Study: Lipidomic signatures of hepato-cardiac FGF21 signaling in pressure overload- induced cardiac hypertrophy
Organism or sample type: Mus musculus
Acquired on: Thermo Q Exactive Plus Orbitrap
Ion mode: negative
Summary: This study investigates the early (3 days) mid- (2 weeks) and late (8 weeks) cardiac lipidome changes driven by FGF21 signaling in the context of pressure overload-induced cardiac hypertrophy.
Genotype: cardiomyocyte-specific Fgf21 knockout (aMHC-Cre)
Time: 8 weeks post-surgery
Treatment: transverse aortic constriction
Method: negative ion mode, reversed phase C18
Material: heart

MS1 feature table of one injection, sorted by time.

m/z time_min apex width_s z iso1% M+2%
211.846 14.74 2.0e5 8 - - -
197.906 14.74 1.3e5 4 - - -
213.846 14.74 1.0e5 9 - - -
199.804 14.74 9.4e4 9 - - -
173.081 14.74 6.9e4 14 - - -
679.060 14.74 6.3e4 12 - - -
651.048 14.74 6.2e4 8 - - -
331.003 14.74 5.9e4 25 - - -
609.558 14.75 1.8e5 7 - - -
275.141 14.75 6.0e4 10 - - -
1419.935 14.77 6.4e4 5 1 135 -
571.041 14.77 6.2e4 6 - - -
159.978 14.78 6.5e4 16 - - -
232.984 14.78 6.2e4 8 - - -
1469.950 14.79 2.3e5 5 1 74 -
843.594 14.79 9.1e4 12 - - -
403.022 14.79 7.6e4 48 - - -
461.044 14.79 6.0e4 22 - - -
708.652 14.80 3.8e5 4 1 46 -
555.030 14.80 6.0e4 11 - - -
293.180 14.82 1.3e5 30 - - -
747.480 14.83 4.0e5 4 2 88 -
746.615 14.83 1.9e5 8 - - -
629.026 14.83 6.2e4 51 - - -
477.018 14.85 6.4e4 9 - - -
669.040 14.86 6.0e4 24 - - -
1032.802 14.87 8.4e4 5 1 79 -
623.054 14.87 6.6e4 62 - - -
295.001 14.88 6.8e4 53 - - -
212.910 14.88 6.8e4 6 - - -
209.004 14.88 6.3e4 14 - - -
657.039 14.89 6.0e4 11 - - -
742.633 14.90 7.9e4 14 - - -
176.997 14.90 7.2e4 96 - - -
216.848 14.90 6.3e4 5 - - -
245.895 14.91 2.6e5 5 - - -
161.912 14.91 8.1e4 6 - - -
209.880 14.91 7.5e4 7 - - -
312.168 14.91 6.4e4 65 - - -
206.878 14.91 6.2e4 6 - - -
